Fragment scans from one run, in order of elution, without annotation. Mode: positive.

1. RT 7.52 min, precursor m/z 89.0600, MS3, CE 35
dominant (> 40 %): 52.473,53.084,57.363,57.869,58.397,59.156,60.519,68.496,69.409,71.111,72.830,73.690,74.269,76.347,76.891,78.041,83.333,86.077,86.458,87.195

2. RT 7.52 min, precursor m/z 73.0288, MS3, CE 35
dominant (> 40 %): 54.182,54.202,56.008,60.860,61.101,65.027,65.039,66.898,70.096

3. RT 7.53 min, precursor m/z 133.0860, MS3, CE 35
dominant (> 40 %): 67.444,68.770,69.808,74.897,92.097

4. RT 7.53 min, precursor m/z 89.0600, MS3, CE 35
dominant (> 40 %): 50.567,51.166,53.148,53.820,54.315,57.834,58.549,66.680,67.698,69.056,71.638,74.484,75.920,76.750,80.843,80.993,84.751,84.786,85.092,86.504

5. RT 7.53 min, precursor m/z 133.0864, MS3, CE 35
dominant (> 40 %): 55.173,57.253,60.560,62.270,62.595,63.685,64.894,68.607,69.492,72.427,74.918,85.827,89.233,95.016,96.090,98.570,102.863,102.914,111.403,113.458,124.821,126.842

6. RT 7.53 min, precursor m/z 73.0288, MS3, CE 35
dominant (> 40 %): 50.229,57.300,57.737,63.418

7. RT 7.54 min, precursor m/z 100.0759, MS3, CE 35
dominant (> 40 %): 100.076 | intermediate (10–40 %): 55.055,56.050,56.465

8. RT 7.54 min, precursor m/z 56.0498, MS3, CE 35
dominant (> 40 %): 52.963,56.050

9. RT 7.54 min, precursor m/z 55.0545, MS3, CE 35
dominant (> 40 %): 53.462

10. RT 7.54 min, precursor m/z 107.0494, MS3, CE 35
dominant (> 40 %): 77.039,79.054,95.049,107.049 | intermediate (10–40 %): 55.018,105.045 | minor (≤ 10 %): 51.023,78.047

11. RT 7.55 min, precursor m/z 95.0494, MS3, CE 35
dominant (> 40 %): 50.046,56.572

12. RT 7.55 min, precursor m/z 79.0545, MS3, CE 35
dominant (> 40 %): 50.516,50.563,50.770,51.036,53.595,58.098,58.109,59.595,59.733,60.289,60.479,62.453,62.590,69.460,72.133,73.695,77.038

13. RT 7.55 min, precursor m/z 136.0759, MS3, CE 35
dominant (> 40 %): 77.039,91.054,95.050,136.076 | intermediate (10–40 %): 65.039,93.058,93.071,108.081 | minor (≤ 10 %): 53.039,67.054,71.855,78.047,105.045,108.044

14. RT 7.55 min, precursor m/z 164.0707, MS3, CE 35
dominant (> 40 %): 61.900,87.547,103.522,132.189,136.076,148.181

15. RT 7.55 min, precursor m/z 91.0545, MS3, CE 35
dominant (> 40 %): 65.039,91.055 | minor (≤ 10 %): 54.118,60.627

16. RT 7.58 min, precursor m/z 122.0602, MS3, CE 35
dominant (> 40 %): 67.054,94.065 | intermediate (10–40 %): 122.060 | minor (≤ 10 %): 53.039,65.039,77.040,79.055,93.058,95.050

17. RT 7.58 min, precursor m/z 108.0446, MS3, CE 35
dominant (> 40 %): 53.039,80.050 | intermediate (10–40 %): 108.045

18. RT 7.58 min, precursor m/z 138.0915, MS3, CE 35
dominant (> 40 %): 123.068,138.092 | intermediate (10–40 %): 66.265,80.795,135.525

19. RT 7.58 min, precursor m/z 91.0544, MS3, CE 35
dominant (> 40 %): 65.039,91.055 | intermediate (10–40 %): 52.141,80.580

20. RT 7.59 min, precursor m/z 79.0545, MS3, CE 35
dominant (> 40 %): 77.039 | intermediate (10–40 %): 50.188,51.586,51.605,56.126,62.933,63.619,64.282,64.991,65.699,69.734,70.183,74.990,75.378

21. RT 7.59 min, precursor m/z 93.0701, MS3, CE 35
dominant (> 40 %): 77.039,91.054

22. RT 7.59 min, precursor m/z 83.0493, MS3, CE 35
dominant (> 40 %): 55.054,83.050

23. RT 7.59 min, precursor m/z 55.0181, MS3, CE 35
dominant (> 40 %): 51.023

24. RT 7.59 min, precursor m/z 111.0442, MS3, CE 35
dominant (> 40 %): 55.018,100.281

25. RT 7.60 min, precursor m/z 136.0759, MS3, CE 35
dominant (> 40 %): 77.039,91.055,136.076 | intermediate (10–40 %): 50.984,52.654,93.058,93.070,95.025,95.049,99.554,108.081

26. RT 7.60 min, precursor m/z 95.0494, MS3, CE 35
dominant (> 40 %): 77.039,95.050 | intermediate (10–40 %): 52.000,73.380

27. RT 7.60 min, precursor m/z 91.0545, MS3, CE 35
dominant (> 40 %): 65.039,91.055 | intermediate (10–40 %): 55.952

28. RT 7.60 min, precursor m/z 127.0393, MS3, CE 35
dominant (> 40 %): 127.039 | minor (≤ 10 %): 53.039,107.509

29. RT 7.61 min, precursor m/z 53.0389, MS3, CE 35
dominant (> 40 %): 50.579

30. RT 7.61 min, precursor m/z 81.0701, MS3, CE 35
dominant (> 40 %): 53.039,79.055

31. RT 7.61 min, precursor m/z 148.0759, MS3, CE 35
dominant (> 40 %): 106.065,148.076 | intermediate (10–40 %): 93.070 | minor (≤ 10 %): 71.227,77.039,79.054,91.055,95.050,103.054,120.081

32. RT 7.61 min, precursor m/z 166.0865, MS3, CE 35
dominant (> 40 %): 106.065 | intermediate (10–40 %): 107.073,166.088 | minor (≤ 10 %): 93.056,124.076,148.172

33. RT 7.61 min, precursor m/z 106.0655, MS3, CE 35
dominant (> 40 %): 50.621,77.039,79.054,95.050,106.066 | intermediate (10–40 %): 91.987

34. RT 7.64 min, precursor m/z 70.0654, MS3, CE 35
dominant (> 40 %): 70.065 | minor (≤ 10 %): 65.924,66.950

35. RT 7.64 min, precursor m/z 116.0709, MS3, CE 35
dominant (> 40 %): 72.500,77.220

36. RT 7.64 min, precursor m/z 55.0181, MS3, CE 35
dominant (> 40 %): 50.779,50.927,52.565,52.995

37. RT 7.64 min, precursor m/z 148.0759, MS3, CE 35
dominant (> 40 %): 50.335,51.466,53.750,84.722,123.530,148.076

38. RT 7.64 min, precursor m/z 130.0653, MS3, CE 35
dominant (> 40 %): 130.066 | intermediate (10–40 %): 51.382,103.055

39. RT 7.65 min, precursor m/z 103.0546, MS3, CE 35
dominant (> 40 %): 77.039,95.050,103.055 | intermediate (10–40 %): 87.100

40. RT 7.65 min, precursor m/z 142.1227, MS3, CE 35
dominant (> 40 %): 52.941,55.687,56.906,62.515,62.826,64.124,69.901,72.660,74.910,75.368,76.400,78.901,92.442,96.642,98.605,102.176,107.507,107.807,111.776,112.444,117.161,117.838

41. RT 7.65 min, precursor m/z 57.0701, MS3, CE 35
dominant (> 40 %): 50.314,51.022,51.341

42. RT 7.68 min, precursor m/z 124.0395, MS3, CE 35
dominant (> 40 %): 80.050,124.039 | intermediate (10–40 %): 78.035,96.045 | minor (≤ 10 %): 78.043

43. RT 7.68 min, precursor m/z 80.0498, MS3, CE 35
dominant (> 40 %): 80.050 | intermediate (10–40 %): 53.039 | minor (≤ 10 %): 60.346

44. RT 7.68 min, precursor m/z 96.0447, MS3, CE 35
dominant (> 40 %): 96.045 | intermediate (10–40 %): 78.034 | minor (≤ 10 %): 52.112,68.050,73.210,88.173

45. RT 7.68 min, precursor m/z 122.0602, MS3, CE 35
dominant (> 40 %): 94.065 | intermediate (10–40 %): 67.055,84.915

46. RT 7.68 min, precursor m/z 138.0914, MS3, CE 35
dominant (> 40 %): 123.068,138.092

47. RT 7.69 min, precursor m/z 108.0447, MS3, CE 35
dominant (> 40 %): 53.039,80.050 | intermediate (10–40 %): 50.060,53.066,68.059,83.407

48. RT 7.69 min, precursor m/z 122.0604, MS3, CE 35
dominant (> 40 %): 67.054,94.066 | intermediate (10–40 %): 51.301

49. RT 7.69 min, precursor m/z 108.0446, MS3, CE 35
dominant (> 40 %): 53.039,80.049

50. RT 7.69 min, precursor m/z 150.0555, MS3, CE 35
dominant (> 40 %): 52.664,121.788

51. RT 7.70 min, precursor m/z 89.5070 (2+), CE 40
dominant (> 40 %): 72.937,113.964,178.274 | intermediate (10–40 %): 55.935,72.045,72.081,77.999,87.004,99.948 | minor (≤ 10 %): 50.968,71.411,73.974,94.475,125.773

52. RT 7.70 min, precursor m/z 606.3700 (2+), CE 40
dominant (> 40 %): 89.060 | intermediate (10–40 %): 87.044,133.086 | minor (≤ 10 %): 73.029,81.034,95.049,99.044,111.045,137.061

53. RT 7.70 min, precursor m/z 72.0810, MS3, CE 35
dominant (> 40 %): 72.081 | intermediate (10–40 %): 55.055,57.058,70.066 | minor (≤ 10 %): 56.971,60.301,63.405,68.568

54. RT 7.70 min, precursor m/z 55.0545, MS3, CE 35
dominant (> 40 %): 52.720

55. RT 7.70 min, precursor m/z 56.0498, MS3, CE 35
dominant (> 40 %): 53.825,54.197,54.497

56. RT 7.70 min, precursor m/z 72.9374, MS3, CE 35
dominant (> 40 %): 72.937 | intermediate (10–40 %): 52.366,53.635,55.145,62.029,62.517,62.751,64.012,66.877,68.574,69.948,69.988,70.135

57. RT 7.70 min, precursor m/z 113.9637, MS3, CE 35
dominant (> 40 %): 72.937

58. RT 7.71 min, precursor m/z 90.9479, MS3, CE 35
dominant (> 40 %): 57.211,73.346,77.427,86.239

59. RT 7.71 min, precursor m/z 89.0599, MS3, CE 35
dominant (> 40 %): 59.269,60.547,63.679,66.591,67.052,71.222,71.238,73.680,73.690,74.549,81.426,81.784,83.315

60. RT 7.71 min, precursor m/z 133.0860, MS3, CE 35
dominant (> 40 %): 61.695,61.972,70.830,70.931,71.074,72.820,73.311,77.757,78.693,80.479,81.253,85.011,85.426,92.948,100.076,102.736,105.552,108.381,110.820,115.683,120.318,126.092

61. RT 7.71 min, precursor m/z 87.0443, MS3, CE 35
dominant (> 40 %): 55.328,59.561,66.467

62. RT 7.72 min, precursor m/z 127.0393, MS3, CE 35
dominant (> 40 %): 127.039 | intermediate (10–40 %): 53.039,109.029 | minor (≤ 10 %): 60.302

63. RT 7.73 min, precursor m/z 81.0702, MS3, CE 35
dominant (> 40 %): 53.039,59.861,67.422,68.535,79.055,81.070

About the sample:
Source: Homo sapiens
MS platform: Thermo Fusion Tribrid Orbitrap
Extract: 80% methanol with 0.1% formic acid
Material: feces
This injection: treatment: defined diet; chromatography: Reversed phase; BEH C18 column (2.1 × 100 mm, 1.7 µm particle size; )
Study: Global profiling for human feces
